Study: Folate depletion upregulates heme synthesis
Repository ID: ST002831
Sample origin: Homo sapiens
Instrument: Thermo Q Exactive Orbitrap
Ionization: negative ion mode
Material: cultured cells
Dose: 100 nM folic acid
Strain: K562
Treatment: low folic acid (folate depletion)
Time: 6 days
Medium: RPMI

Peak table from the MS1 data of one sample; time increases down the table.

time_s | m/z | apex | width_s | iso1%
561 | 85.017 | 4.9e5 | 11 | -
561 | 245.971 | 3.4e5 | 14 | -
561 | 581.997 | 3.2e5 | 11 | 36
561 | 115.017 | 3.1e5 | 15 | -
561 | 153.028 | 1.9e5 | 11 | -
561 | 102.020 | 1.7e5 | 15 | -
561 | 283.057 | 1.6e5 | 15 | -
561 | 410.973 | 1.5e5 | 12 | 8
561 | 188.056 | 1.3e5 | 11 | -
561 | 225.984 | 1.2e5 | 13 | -
561 | 812.987 | 9.4e4 | 9 | -
561 | 412.032 | 8.8e4 | 11 | -
561 | 136.002 | 7.7e4 | 13 | -
561 | 619.968 | 7.4e4 | 11 | -
562 | 292.067 | 2.7e5 | 14 | -
562 | 268.046 | 1.1e5 | 17 | -
563 | 185.997 | 7.7e5 | 13 | -
563 | 114.016 | 4.4e5 | 13 | -
563 | 74.025 | 1.1e5 | 17 | -
563 | 115.999 | 1.1e5 | 15 | -
563 | 95.025 | 1.0e5 | 11 | -
563 | 340.040 | 1.0e5 | 9 | -
563 | 84.009 | 9.4e4 | 19 | -
563 | 168.082 | 8.9e4 | 19 | -
563 | 158.022 | 8.4e4 | 13 | -
563 | 241.962 | 8.1e4 | 11 | -
563 | 323.013 | 7.9e4 | 13 | -
563 | 231.062 | 7.6e4 | 8 | -
565 | 226.036 | 7.0e5 | 15 | 9
565 | 114.024 | 3.6e5 | 17 | -
565 | 95.980 | 1.8e5 | 67 | -
566 | 431.091 | 2.2e5 | 11 | 20
566 | 537.051 | 1.2e5 | 10 | -
567 | 515.071 | 5.7e5 | 9 | 17
567 | 134.046 | 5.6e5 | 17 | -
567 | 303.026 | 1.0e5 | 14 | -
567 | 74.994 | 8.3e4 | 47 | -
569 | 76.970 | 3.0e5 | 322 | -
569 | 278.057 | 2.6e5 | 5 | 10
569 | 306.105 | 1.4e5 | 14 | -
569 | 96.977 | 1.3e5 | 254 | -
569 | 185.057 | 1.3e5 | 13 | -
569 | 141.019 | 1.2e5 | 17 | -
569 | 179.046 | 1.2e5 | 15 | -
569 | 129.092 | 9.3e4 | 49 | -
569 | 233.154 | 9.3e4 | 114 | -
570 | 344.023 | 1.8e5 | 12 | -
570 | 367.991 | 1.1e5 | 12 | -
570 | 235.121 | 7.5e4 | 12 | -
571 | 274.057 | 4.7e5 | 13 | 9
571 | 143.108 | 3.6e5 | 311 | 11
571 | 237.545 | 3.2e5 | 12 | 24
571 | 129.541 | 2.8e5 | 15 | -
571 | 135.541 | 2.5e5 | 13 | -
571 | 76.521 | 2.3e5 | 15 | -
571 | 328.046 | 2.3e5 | 11 | 26
571 | 254.078 | 2.2e5 | 11 | -
571 | 263.041 | 2.1e5 | 16 | -
571 | 143.046 | 2.0e5 | 13 | -
571 | 287.040 | 1.9e5 | 13 | 17
571 | 177.034 | 1.7e5 | 15 | -
571 | 189.040 | 1.7e5 | 13 | -
571 | 185.009 | 1.7e5 | 19 | -
571 | 213.040 | 1.5e5 | 19 | -
571 | 153.067 | 1.5e5 | 15 | -
571 | 233.030 | 1.4e5 | 13 | -
571 | 197.056 | 1.4e5 | 11 | -
571 | 228.099 | 1.3e5 | 13 | -
571 | 163.025 | 1.3e5 | 11 | -
571 | 160.007 | 1.2e5 | 13 | -
571 | 651.111 | 1.1e5 | 11 | 32
571 | 210.088 | 9.1e4 | 13 | -
571 | 350.040 | 8.8e4 | 5 | -
571 | 260.088 | 8.6e4 | 5 | -
571 | 344.033 | 8.3e4 | 11 | -
571 | 141.067 | 8.1e4 | 11 | -
573 | 288.066 | 5.1e5 | 13 | 22
573 | 262.086 | 8.5e4 | 10 | -
574 | 306.091 | 4.8e5 | 9 | 15
574 | 306.100 | 2.5e5 | 13 | -
574 | 172.958 | 1.3e5 | 15 | -
574 | 369.987 | 7.8e4 | 10 | -
574 | 196.025 | 7.4e4 | 17 | -
575 | 657.125 | 1.2e5 | 11 | -
575 | 480.104 | 1.2e5 | 8 | -
575 | 475.048 | 8.2e4 | 9 | -
576 | 173.020 | 6.5e5 | 13 | -
576 | 130.051 | 6.4e5 | 6 | -
576 | 370.042 | 5.2e5 | 13 | 15
576 | 348.057 | 2.7e5 | 15 | 19
576 | 169.014 | 2.1e5 | 13 | -
576 | 183.030 | 1.9e5 | 15 | -
576 | 219.051 | 1.9e5 | 17 | -
576 | 289.056 | 1.5e5 | 12 | 31
576 | 213.004 | 1.3e5 | 13 | -
576 | 231.014 | 1.3e5 | 13 | -
576 | 215.056 | 1.2e5 | 11 | -
576 | 285.049 | 1.0e5 | 14 | -
576 | 382.101 | 9.2e4 | 9 | -
576 | 363.057 | 8.3e4 | 26 | -
576 | 155.035 | 8.2e4 | 11 | -
576 | 330.054 | 7.7e4 | 15 | -
577 | 230.030 | 1.5e5 | 27 | -
577 | 423.030 | 9.1e4 | 12 | -
577 | 239.003 | 8.4e4 | 13 | -
578 | 110.985 | 3.7e5 | 11 | -
578 | 215.019 | 3.1e5 | 34 | -
578 | 323.062 | 3.0e5 | 32 | -
578 | 298.057 | 2.0e5 | 20 | -
578 | 111.020 | 1.8e5 | 15 | -
578 | 314.051 | 1.6e5 | 12 | -
578 | 144.030 | 1.6e5 | 17 | -
578 | 158.009 | 1.3e5 | 11 | -
578 | 270.025 | 1.2e5 | 16 | -
578 | 372.057 | 1.1e5 | 25 | -
578 | 296.041 | 9.2e4 | 15 | -
578 | 349.041 | 8.6e4 | 13 | -
578 | 285.018 | 7.6e4 | 9 | -
578 | 124.004 | 7.5e4 | 15 | -
578 | 250.093 | 7.5e4 | 8 | -
579 | 258.025 | 2.9e5 | 9 | -
579 | 497.094 | 7.8e4 | 9 | -
580 | 174.031 | 6.5e5 | 11 | -
580 | 279.035 | 6.3e5 | 14 | 10
580 | 88.040 | 6.2e5 | 9 | -
580 | 305.052 | 5.1e5 | 21 | -
580 | 173.009 | 4.4e5 | 28 | -
580 | 262.056 | 3.1e5 | 11 | 16
580 | 353.073 | 3.1e5 | 9 | 4
580 | 379.052 | 2.8e5 | 10 | -
580 | 417.087 | 2.7e5 | 13 | 23
580 | 193.035 | 2.4e5 | 21 | -
580 | 272.041 | 2.3e5 | 35 | -
580 | 218.067 | 1.6e5 | 26 | -
580 | 489.142 | 1.6e5 | 11 | 11
580 | 521.132 | 1.5e5 | 9 | 28
580 | 154.998 | 1.4e5 | 24 | -
580 | 271.045 | 1.4e5 | 9 | -
580 | 256.046 | 1.2e5 | 12 | -
580 | 511.124 | 1.1e5 | 9 | -
580 | 228.051 | 1.1e5 | 17 | -
580 | 397.130 | 1.0e5 | 10 | -
580 | 278.068 | 9.9e4 | 25 | -
580 | 265.056 | 9.8e4 | 17 | -
580 | 498.132 | 9.8e4 | 10 | -
580 | 313.067 | 9.4e4 | 22 | -
580 | 153.019 | 9.1e4 | 36 | -
580 | 289.020 | 9.0e4 | 10 | -
580 | 346.042 | 8.9e4 | 14 | -
580 | 235.046 | 8.9e4 | 31 | -
580 | 242.030 | 8.6e4 | 9 | -
580 | 491.076 | 8.2e4 | 9 | -
580 | 383.083 | 8.1e4 | 12 | -
581 | 335.062 | 3.1e5 | 11 | 4
581 | 353.063 | 9.6e4 | 14 | -
581 | 328.067 | 8.6e4 | 13 | -
582 | 147.043 | 5.9e5 | 11 | -
582 | 186.025 | 4.8e5 | 15 | -
582 | 152.059 | 3.6e5 | 11 | -
582 | 202.003 | 3.0e5 | 15 | -
582 | 173.979 | 2.8e5 | 11 | -
582 | 174.101 | 1.7e5 | 13 | -
582 | 288.036 | 1.6e5 | 31 | -
582 | 468.129 | 1.4e5 | 9 | 10
582 | 302.052 | 1.4e5 | 17 | -
582 | 184.002 | 1.3e5 | 13 | -
582 | 326.052 | 1.1e5 | 28 | -
582 | 129.032 | 9.5e4 | 11 | -
582 | 331.055 | 9.4e4 | 11 | -
582 | 208.046 | 9.1e4 | 13 | -
582 | 224.020 | 7.9e4 | 21 | -
582 | 283.264 | 7.6e4 | 13 | -
582 | 324.036 | 7.4e4 | 11 | -
582 | 337.050 | 7.3e4 | 11 | -
583 | 315.068 | 4.0e5 | 11 | 26
583 | 351.094 | 1.6e5 | 13 | 5
584 | 112.040 | 6.3e5 | 13 | -
584 | 175.038 | 5.2e5 | 13 | -
584 | 192.051 | 5.1e5 | 15 | -
584 | 78.959 | 4.8e5 | 13 | -
584 | 214.036 | 4.1e5 | 19 | -
584 | 204.023 | 3.8e5 | 15 | 16
584 | 331.046 | 3.2e5 | 10 | 18
584 | 146.036 | 2.3e5 | 9 | -
584 | 146.057 | 2.0e5 | 11 | -
584 | 248.058 | 1.7e5 | 11 | -
584 | 231.051 | 1.7e5 | 16 | -
584 | 268.018 | 1.6e5 | 28 | -
584 | 371.073 | 1.6e5 | 15 | -
584 | 347.043 | 1.5e5 | 20 | 22
584 | 168.043 | 1.1e5 | 17 | -
584 | 351.057 | 1.1e5 | 16 | -
584 | 254.030 | 1.0e5 | 21 | -
584 | 95.962 | 1.0e5 | 15 | -
584 | 196.022 | 9.7e4 | 9 | -
584 | 276.036 | 8.7e4 | 6 | -
584 | 520.129 | 8.0e4 | 6 | -
584 | 93.034 | 7.3e4 | 71 | -
585 | 343.076 | 3.1e5 | 11 | 18
586 | 122.985 | 2.8e5 | 17 | -
